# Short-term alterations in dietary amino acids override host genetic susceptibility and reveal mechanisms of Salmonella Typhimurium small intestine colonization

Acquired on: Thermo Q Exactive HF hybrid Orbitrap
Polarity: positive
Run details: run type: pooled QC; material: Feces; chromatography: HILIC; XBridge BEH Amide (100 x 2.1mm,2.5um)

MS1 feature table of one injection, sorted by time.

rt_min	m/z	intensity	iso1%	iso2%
2.27	556.2575	1.1e6	33	9
2.27	216.1020	5.5e5	21	-
2.28	392.2541	4.3e5	-	-
2.30	331.2048	1.4e6	-	-
2.30	522.3365	4.5e5	-	-
2.32	74.0965	2.1e6	-	-
2.32	561.3370	5.8e5	-	-
2.33	338.1709	5.0e5	23	-
2.35	520.3295	7.5e5	-	-
2.35	468.3084	7.0e5	-	-
2.35	516.2795	4.9e5	-	-
2.36	328.1865	6.9e5	-	-
2.36	483.3274	1.9e6	16	-
2.36	995.5692	1.3e6	62	-
2.36	498.2684	4.8e5	-	-
2.36	981.6203	4.6e5	-	-
2.36	205.0642	4.4e5	-	-
2.37	410.1809	1.1e6	-	-
2.37	536.1651	8.3e5	45	-
2.37	480.3084	7.0e5	-	-
2.37	301.1181	5.9e5	-	-
2.38	92.0372	8.2e5	-	-
2.38	129.3305	4.7e5	-	-
2.38	484.2892	7.8e5	-	-
2.39	498.2788	4.8e5	-	-
2.39	652.3259	4.5e5	47	-
2.39	140.0535	2.6e6	-	-
2.40	519.3264	2.9e6	-	-
2.40	638.3467	1.2e6	-	-
2.40	121.0395	1.1e6	-	-
2.40	466.2893	8.9e5	-	-
2.40	1001.6062	8.6e5	-	-
2.40	517.3535	5.1e5	-	-
2.40	517.3124	4.4e5	-	-
2.41	484.2998	7.1e5	-	-
2.41	489.3102	6.6e5	-	-
2.42	580.3512	3.0e6	-	-
2.42	621.2652	7.8e5	-	-
2.42	1031.6093	4.4e5	44	-
2.43	497.2761	3.4e6	-	-
2.43	140.0536	2.3e6	-	-
2.43	650.3895	5.7e5	-	-
2.43	478.2622	5.5e5	-	-
2.43	340.1866	5.0e5	36	-
2.43	74.0964	2.6e6	-	-
2.43	1013.5794	1.8e6	-	-
2.43	1015.5837	4.4e5	-	-
2.43	581.3547	9.9e5	-	-
2.43	1030.6059	7.6e5	-	-
2.43	499.3198	4.6e5	-	-
2.44	369.1654	2.0e6	-	-
2.44	1014.5827	1.2e6	-	-
2.44	468.3447	7.2e5	30	-
2.44	457.3382	6.4e5	-	-
2.45	151.0754	7.2e5	13	-
2.45	370.1687	4.7e5	-	-
2.46	466.2787	9.5e5	33	-
2.46	575.3725	4.2e5	-	-
2.47	339.1549	6.2e5	-	-
2.47	850.2505	5.7e5	84	57
2.47	573.3568	5.1e5	-	-
2.47	556.3300	8.0e5	-	-
2.49	74.0964	2.7e6	-	-
2.49	533.3055	2.3e6	-	-
2.49	454.2926	1.2e6	27	-
2.49	358.2698	9.9e5	23	-
2.49	184.1081	4.8e5	-	-
2.50	218.0958	4.6e5	13	-
2.50	243.1339	1.9e6	13	-
2.52	457.2112	4.2e5	-	-
2.52	74.0964	2.7e6	-	-
2.52	160.1081	5.9e5	-	-
2.53	450.2670	4.7e5	37	-
2.54	150.0914	5.6e5	-	-
2.55	74.0964	2.9e6	-	-
2.55	176.0740	1.7e6	-	-
2.56	144.1019	4.3e5	-	-
2.57	116.1069	4.8e5	-	-
2.57	560.3350	4.3e5	-	-
2.58	504.3181	1.5e6	-	-
2.58	566.3356	5.8e5	30	-
2.59	546.3202	4.7e5	-	-
2.61	176.1282	4.8e5	-	-
2.61	559.3409	7.2e5	-	-
2.61	176.0740	3.4e6	-	-
2.62	925.5195	5.8e5	53	17
2.62	100.1122	4.5e5	-	-
2.63	176.0740	3.7e6	-	-
2.63	761.3024	5.4e5	47	-
2.64	374.2535	4.3e5	-	-
2.64	124.0393	6.4e5	7	-
2.65	100.1122	5.1e5	-	-
2.65	486.2881	4.7e5	-	-
2.68	346.2222	5.3e5	-	-
2.69	245.0954	1.0e6	-	-
2.69	555.3096	5.0e5	-	-
2.70	261.1444	1.2e6	14	-
2.73	483.3427	8.2e5	-	-
2.73	296.1604	4.3e5	18	-
2.74	466.3162	1.6e6	26	5
2.74	536.2649	8.4e5	-	-
2.74	136.0618	2.6e6	-	-
2.75	246.1700	1.6e6	-	-
2.75	378.2385	6.0e5	25	-
2.75	180.1019	7.3e5	-	-
2.76	92.0372	7.5e5	-	-
2.78	212.1029	5.7e5	14	-
2.78	786.6003	4.6e5	59	-
2.78	443.3226	4.4e5	-	-
2.79	553.2940	7.6e5	40	-
2.81	128.0818	4.6e5	-	-
2.82	344.2066	8.7e5	-	-
2.83	97.0762	8.9e5	-	-
2.84	253.1066	6.3e5	14	-
2.85	406.2070	6.6e5	20	-
2.87	92.0372	8.1e5	-	-
2.88	429.2341	4.3e5	-	-
2.91	263.1025	7.2e5	-	-
2.91	528.3753	9.2e5	-	-
2.91	92.0372	7.7e5	-	-
2.92	541.3020	4.7e5	-	-
2.92	302.1960	1.1e6	23	-
2.92	582.3282	8.1e5	41	-
2.94	74.0963	2.3e6	-	-
2.94	134.1175	4.4e5	-	-
2.95	344.2541	2.1e6	-	-
2.96	441.3068	5.4e5	-	-
2.96	533.3697	4.5e5	-	-
2.96	468.2493	7.1e5	-	-
2.98	126.0219	1.2e6	-	-
2.99	533.3445	1.3e6	44	-
2.99	433.1338	4.5e5	-	-
3.00	126.0218	1.4e6	-	-
3.01	151.0614	4.5e5	-	-
3.01	533.3489	2.0e6	-	-
3.01	1035.5936	6.1e5	-	-
3.01	417.2339	4.7e5	-	-
3.02	83.0608	5.7e5	-	-
3.03	1032.0912	1.0e6	-	-
3.04	291.0973	4.5e5	-	-
3.05	438.2386	3.0e6	-	-
3.05	534.3518	5.4e5	-	-
3.05	537.3274	7.6e5	-	-
3.05	774.9465	5.6e5	-	-
3.05	105.0699	5.3e5	-	-
3.05	429.3071	4.7e5	-	-
3.06	74.0964	1.7e6	-	-
3.07	137.0458	1.4e6	-	-
3.07	533.3491	2.2e6	30	-
3.08	1040.1030	1.1e6	-	-
3.08	773.9441	7.7e5	-	-
3.09	436.1600	1.5e6	-	-
3.09	283.1076	4.7e5	-	-
3.09	533.3561	1.0e6	30	-
3.09	560.3347	5.4e5	-	-
3.10	1034.5934	2.4e6	-	-
3.10	126.0219	1.7e6	-	-
3.10	1046.6018	4.7e5	76	-
3.10	314.1808	4.2e5	-	-
3.10	482.2735	2.2e6	30	-
3.10	1033.0921	5.0e5	-	-
3.11	358.1429	2.2e6	20	-
3.11	536.3342	1.9e6	11	10
3.11	133.5799	5.7e5	-	-
3.11	158.1540	4.7e5	-	-
3.11	133.3307	1.9e6	-	-
3.11	559.3407	9.7e5	-	-
3.11	114.7304	5.9e5	-	-
3.12	519.3083	7.1e5	-	-
3.12	423.1981	6.7e5	-	-
3.13	516.2807	4.9e5	-	-
3.13	133.3291	2.1e6	-	-
3.14	497.3043	1.4e6	-	-
3.14	439.2419	9.1e5	-	-
3.14	119.0855	4.6e5	-	-
3.14	318.1811	1.5e6	-	-
3.15	500.2839	1.7e6	-	-
3.15	500.2945	1.7e6	-	-
3.15	74.0964	1.5e6	-	-
3.15	782.9591	1.3e6	63	-
3.15	114.6190	1.1e6	-	-
3.15	774.4461	7.3e5	41	-
3.15	91.0545	5.5e5	-	-
3.15	791.4725	4.3e5	-	-
3.17	232.1543	2.6e6	-	-
3.17	229.1183	1.7e6	-	-
3.17	1040.6046	1.3e6	75	-
3.17	652.3374	1.0e6	33	-
3.17	530.2190	8.1e5	-	-
3.17	533.3628	6.6e5	-	-
3.17	159.1168	6.0e5	-	-
3.17	533.2809	5.7e5	-	-
3.17	533.3777	5.2e5	-	-
3.17	253.1281	5.2e5	-	-
3.17	536.4590	7.7e5	-	-
3.17	501.2875	5.2e5	-	-
3.17	790.9704	4.2e5	51	-
3.17	533.3494	2.2e6	32	-
3.17	782.4576	1.4e6	-	-
3.17	516.2805	5.9e5	-	-
